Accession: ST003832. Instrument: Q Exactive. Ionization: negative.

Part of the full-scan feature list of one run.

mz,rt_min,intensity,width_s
73.030,4.40,1.2e6,24
509.079,4.40,7.1e5,36
189.005,4.42,7.7e6,30
164.072,4.42,1.3e6,22
94.981,4.45,2.2e6,6
174.099,4.47,2.6e6,22
89.025,4.50,1.9e7,7
129.020,4.50,5.7e6,33
149.046,4.52,5.9e6,43
71.014,4.52,3.8e6,16
99.009,4.52,1.8e6,37
73.030,4.52,1.0e6,19
409.081,4.55,6.4e6,60
421.044,4.55,2.9e6,27
222.034,4.55,1.3e6,39
465.051,4.55,8.4e5,53
420.048,4.55,7.1e5,28
393.049,4.55,6.7e5,46
89.025,4.62,1.4e7,9
258.063,4.72,3.6e6,36
94.981,4.72,2.3e6,18
408.085,4.79,1.6e6,60
89.025,4.79,1.0e7,10
410.084,4.79,9.7e5,58
367.053,4.79,8.6e5,42
94.981,4.92,2.4e6,10
137.105,4.99,1.8e6,7
171.078,4.99,6.8e5,21
130.088,5.14,4.6e6,39
137.105,5.14,2.7e6,46
144.031,5.19,9.4e5,49
89.025,5.27,2.5e6,8
103.004,5.27,9.7e5,39
142.999,5.52,5.8e5,12
87.009,5.62,5.6e5,37
130.088,5.64,4.1e6,16
187.025,5.64,6.0e5,36
102.020,5.67,9.8e5,10
101.025,5.67,5.9e5,88
112.988,5.74,2.8e6,9
89.025,5.77,3.0e6,63
177.041,5.77,1.6e6,13
83.014,5.77,8.5e5,19
75.009,5.77,8.0e5,6
390.050,5.77,6.1e5,33
413.059,5.84,6.4e6,23
221.031,5.84,5.1e6,27
391.034,5.84,4.4e6,32
149.046,5.84,1.6e6,34
390.037,5.84,1.1e6,32
129.020,5.87,2.7e7,40
147.030,5.87,6.2e6,15
111.009,5.87,5.1e6,36
347.027,5.87,5.0e6,26
190.036,5.87,4.8e6,33
383.048,5.87,4.6e6,26
112.988,5.87,3.5e6,7
102.020,5.87,2.0e6,12
177.041,5.87,1.8e6,22
365.037,5.87,1.7e6,26
87.009,5.87,1.3e6,18
83.014,5.87,1.0e6,7
144.007,5.87,7.3e5,151
85.030,5.89,2.9e6,36
364.053,5.91,1.1e6,28
115.004,5.92,6.3e5,10
173.010,5.94,1.4e7,33
142.999,5.94,7.2e6,30
102.020,5.94,2.0e6,10
401.059,5.94,1.6e6,27
348.030,5.94,7.4e5,26
409.045,5.96,1.5e6,26
349.060,5.96,8.3e5,24
191.020,5.97,2.6e7,40
147.030,5.97,6.9e6,22
99.009,5.97,5.9e6,37
165.041,5.97,1.3e6,33
226.997,5.97,1.2e6,25
384.051,5.97,6.4e5,27
234.034,5.99,7.4e5,39
154.058,6.04,5.4e5,27
233.031,6.09,7.9e6,48
355.053,6.09,6.0e6,78
363.039,6.09,3.1e6,72
362.042,6.09,7.5e5,69
381.049,6.09,6.7e5,60
177.041,6.26,1.5e6,17
99.009,6.34,2.7e6,5
164.029,6.37,9.8e5,95
135.030,6.49,3.1e6,123
117.020,6.49,1.0e6,8
163.025,6.52,1.6e7,98
335.044,6.54,2.4e6,36
334.047,6.54,5.9e5,30
75.009,6.59,6.3e5,48
377.054,6.72,2.5e6,96
117.020,6.72,1.5e6,24
376.058,6.72,6.7e5,69
122.086,6.84,8.1e5,8
116.072,6.89,6.7e5,9
122.086,6.94,1.3e6,15
391.070,6.99,5.4e5,33
254.016,7.05,9.3e5,77
201.026,7.05,6.4e5,30
437.076,7.11,7.1e5,26
114.056,7.12,3.6e6,16
455.086,7.12,2.8e6,19
146.046,7.12,1.2e6,18
454.102,7.12,6.8e5,19
454.089,7.14,5.8e5,21
120.070,7.14,9.2e5,16
177.041,7.19,1.7e6,44
128.036,7.19,1.3e6,19
274.057,7.19,9.0e5,17
75.009,7.19,8.2e5,19
187.025,7.22,4.8e6,18
172.026,7.22,3.9e6,18
154.999,7.22,7.1e5,19
203.020,7.22,6.3e5,16
394.081,7.29,1.2e6,24
395.065,7.29,5.8e5,27
147.030,7.29,2.9e6,32
175.025,7.29,2.0e6,19
115.004,7.32,3.6e6,18
391.034,7.32,1.3e6,15
174.041,7.32,1.0e6,15
112.988,7.37,6.5e5,22
190.094,7.42,1.8e6,16
180.067,7.42,1.2e6,15
147.030,7.44,3.3e6,9
94.981,7.44,8.1e5,7
423.060,7.46,3.7e6,34
461.075,7.46,1.1e6,17
422.063,7.46,8.5e5,29
409.044,7.47,5.6e5,18
88.004,7.49,1.0e6,7
105.019,7.52,8.6e6,9
261.062,7.54,8.9e6,21
99.009,7.54,1.6e6,9
171.030,7.54,1.5e6,23
217.036,7.57,8.8e5,15
375.075,7.59,6.6e5,12
219.032,7.59,1.8e6,12
476.086,7.59,1.5e6,18
320.044,7.61,1.4e6,12
305.033,7.61,6.5e5,17
206.031,7.64,1.1e7,21
88.004,7.64,1.6e6,29
421.055,7.67,1.1e6,15
406.044,7.71,1.4e6,26
405.049,7.72,6.4e5,43
145.015,7.77,1.2e7,60
469.102,7.85,1.0e6,15
440.086,7.85,7.7e5,38
323.063,7.85,7.2e5,27
330.048,7.85,5.6e5,24
130.015,7.90,1.7e6,30
337.042,7.90,9.6e5,42
401.059,7.92,6.5e5,51
94.981,7.95,2.2e6,30
87.009,7.97,1.5e6,23
128.983,8.00,7.7e5,6
147.030,8.02,4.7e6,35
99.009,8.02,2.1e6,10
173.001,8.02,9.2e5,10
378.049,8.02,7.2e5,9
373.023,8.04,8.1e5,12
261.026,8.04,6.4e5,15
345.028,8.05,3.8e6,7
363.039,8.05,1.8e6,10
381.049,8.05,1.4e6,10
71.014,8.05,9.4e5,21
344.032,8.05,9.3e5,7
116.983,8.05,7.5e5,33
189.005,8.05,6.3e5,18
124.988,8.07,1.8e6,21
369.008,8.07,6.7e5,12
166.055,8.07,6.6e5,43
336.047,8.09,5.9e5,9
173.010,8.10,1.5e8,21
142.999,8.10,1.1e7,16
355.053,8.10,2.3e6,12
87.009,8.10,1.2e6,12
343.053,8.10,5.9e5,10
335.044,8.12,5.9e6,10
317.033,8.12,4.2e6,9
334.047,8.12,1.5e6,10
316.037,8.12,1.1e6,9
195.052,8.12,1.0e6,19
350.055,8.12,6.8e5,14
307.049,8.14,1.6e7,9
306.052,8.14,3.9e6,9
353.054,8.14,1.2e6,10
249.043,8.14,7.1e5,6
128.983,8.14,9.4e5,21
201.052,8.14,6.9e5,13
172.950,8.14,5.6e5,21
165.029,8.17,6.8e5,21
135.030,8.19,4.2e8,6
154.999,8.19,1.9e6,33
299.063,8.19,1.2e6,11
163.025,8.22,6.1e7,16
103.004,8.22,1.2e7,15
309.064,8.22,1.5e6,15
341.019,8.22,1.0e6,12
459.045,8.22,7.1e5,9
135.071,8.24,5.7e6,6
134.985,8.24,1.1e6,7
279.053,8.27,2.7e8,13
278.057,8.27,6.7e7,13
165.041,8.27,7.4e6,13
245.044,8.27,3.1e6,12
391.002,8.27,8.0e5,11
135.030,8.29,1.2e9,9
313.024,8.29,1.3e7,9
117.019,8.29,5.2e6,15
89.025,8.29,4.3e6,16
431.051,8.29,3.9e6,6
295.013,8.29,3.8e6,9
271.067,8.31,8.5e6,10
293.050,8.31,1.8e6,13
75.009,8.32,9.1e6,15
327.058,8.32,2.9e6,17
278.930,8.32,6.2e5,7
321.045,8.32,5.6e5,13
135.034,8.34,1.0e7,7
134.988,8.34,5.9e6,7
71.014,8.34,1.6e6,6
279.066,8.34,1.4e6,6
272.071,8.34,8.4e5,3
273.073,8.34,5.8e5,9
87.009,8.37,2.0e6,9
135.072,8.39,3.9e6,9
134.990,8.39,2.3e6,6
275.042,8.39,7.5e5,12
146.018,8.42,2.7e7,6
281.052,8.42,2.5e7,9
129.020,8.42,4.7e6,6
309.047,8.42,4.2e6,11
279.070,8.42,9.5e5,3
315.058,8.42,8.0e5,10
441.035,8.42,5.8e5,8
145.007,8.44,2.5e6,13
158.994,8.44,6.0e5,25
96.970,8.46,7.3e6,19
145.020,8.46,3.8e6,12
145.061,8.46,3.1e6,7
144.966,8.46,2.5e6,7
71.014,8.46,2.4e6,7
197.808,8.46,1.9e6,15
87.009,8.49,4.6e6,7
145.009,8.49,4.6e6,12
99.009,8.49,2.5e6,21
144.007,8.49,1.7e6,18
318.065,8.49,1.0e6,17
226.013,8.49,8.2e5,22
175.044,8.49,5.6e5,28
289.038,8.51,4.9e6,10
292.040,8.51,2.1e6,10
115.004,8.51,1.5e7,10
208.986,8.54,1.8e6,25
210.983,8.54,6.2e5,25
145.014,8.56,7.2e8,13
291.036,8.56,2.1e7,10
180.991,8.56,9.0e6,13
87.009,8.56,4.8e6,7
337.042,8.56,3.8e6,13
182.988,8.56,2.9e6,13
98.967,8.56,2.7e6,21
335.044,8.56,2.4e6,21
161.010,8.56,2.2e6,43
75.009,8.56,1.9e6,4
214.997,8.56,1.7e6,12
323.044,8.56,1.4e6,10
195.811,8.56,1.4e6,15
288.042,8.56,1.3e6,11
334.047,8.56,6.2e5,19
174.041,8.59,6.9e6,32
199.806,8.59,1.0e6,13
147.019,8.61,6.6e6,13
134.046,8.61,6.1e5,12
75.009,8.64,2.6e6,4
134.988,8.64,1.2e6,19
145.063,8.64,6.8e5,7
163.025,8.66,1.4e7,13
135.035,8.66,1.7e6,15
135.036,8.66,1.5e6,15
246.026,8.66,8.3e5,14
135.037,8.66,8.0e5,13
173.010,8.69,2.2e7,16
313.024,8.69,2.1e6,13
135.025,8.69,1.7e6,9
135.072,8.69,1.4e6,12
144.969,8.69,6.0e5,9
201.052,8.71,3.5e6,15
327.058,8.71,1.6e6,13
130.051,8.71,1.4e6,13
271.067,8.71,7.4e5,4
163.074,8.71,6.7e5,18
345.076,8.73,7.6e5,12
171.007,8.73,7.4e5,15
75.009,8.76,1.9e6,7
99.009,8.81,1.6e6,4
439.149,8.81,6.3e5,12
318.097,8.81,6.1e5,12
195.051,8.83,3.1e6,15
165.041,8.86,1.7e7,15
309.064,8.86,8.7e6,12
94.981,8.86,2.5e6,28
308.068,8.86,2.1e6,12
339.075,8.86,2.0e6,12
99.009,8.91,1.7e6,6
311.062,8.91,8.0e5,12
146.018,8.93,8.0e6,12
291.036,8.93,2.7e6,12
145.009,8.93,1.0e6,12
145.009,8.93,9.9e5,12
145.021,8.93,8.8e5,16
75.009,8.93,7.8e5,19
144.969,8.93,7.0e5,12
365.054,8.95,6.9e5,15
353.054,8.96,1.2e6,28
226.997,9.03,6.6e6,16
96.970,9.03,2.6e6,10
129.020,9.06,6.7e6,34
265.057,9.06,6.9e5,16
319.049,9.07,6.2e6,4
318.052,9.07,1.5e6,4
367.053,9.08,9.6e6,10
375.038,9.08,3.1e6,9
349.059,9.08,2.5e6,10
393.049,9.08,1.4e6,9
192.024,9.08,8.1e5,24
348.063,9.08,6.6e5,10
245.031,9.08,5.8e5,12
339.058,9.08,5.5e5,7
145.062,9.10,1.8e7,9
127.052,9.10,1.4e6,12
189.004,9.10,8.4e5,13
112.988,9.10,6.2e5,38
662.105,9.10,6.1e5,8
87.009,9.13,8.2e6,7
365.037,9.13,9.4e5,14
175.025,9.15,1.9e9,6
351.074,9.18,2.3e6,4
351.042,9.18,1.9e6,4
359.059,9.18,1.4e6,4
358.048,9.20,9.1e6,36
71.014,9.20,2.6e6,7
174.966,9.23,9.4e6,4
174.018,9.23,6.3e6,32
391.033,9.23,1.2e6,15
361.048,9.23,1.2e6,21
83.014,9.23,7.0e5,13
175.049,9.25,2.7e6,12
71.014,9.27,2.8e6,4
73.029,9.27,9.0e5,19
161.009,9.27,7.3e5,10
175.269,9.27,5.8e5,10
87.009,9.30,1.6e7,10
375.004,9.30,2.6e6,20
86.001,9.30,2.3e6,15
351.081,9.30,9.5e5,15
549.059,9.30,9.3e5,22
175.019,9.32,9.6e7,6
175.017,9.32,3.3e7,15
175.086,9.32,1.5e7,15
351.042,9.32,3.6e6,4
359.027,9.32,6.8e5,4
352.061,9.35,1.7e7,25
113.025,9.35,4.6e6,25
131.046,9.35,9.6e5,10
350.050,9.35,6.5e5,19
175.025,9.37,3.3e9,19
362.038,9.37,7.9e6,15
373.040,9.37,6.2e6,28
360.047,9.37,4.5e6,38
253.003,9.37,1.6e6,13
279.054,9.37,8.3e5,4
393.015,9.39,1.1e6,16
351.058,9.40,1.4e8,23
115.004,9.40,6.4e7,28
186.005,9.40,1.9e7,18
353.063,9.40,4.6e6,23
114.020,9.40,4.5e6,15
101.025,9.40,1.9e6,53
175.316,9.40,8.4e5,6
87.009,9.42,1.7e7,16
127.004,9.42,1.1e7,22
131.035,9.42,1.8e6,25
112.988,9.42,1.2e6,23
176.089,9.42,1.2e6,17
154.999,9.42,7.3e5,47
421.098,9.42,5.9e5,16
175.030,9.44,4.2e7,7
174.963,9.44,1.7e7,16
85.030,9.44,1.7e6,34
374.043,9.44,1.3e6,31
359.028,9.44,1.0e6,6
535.076,9.44,7.0e5,26
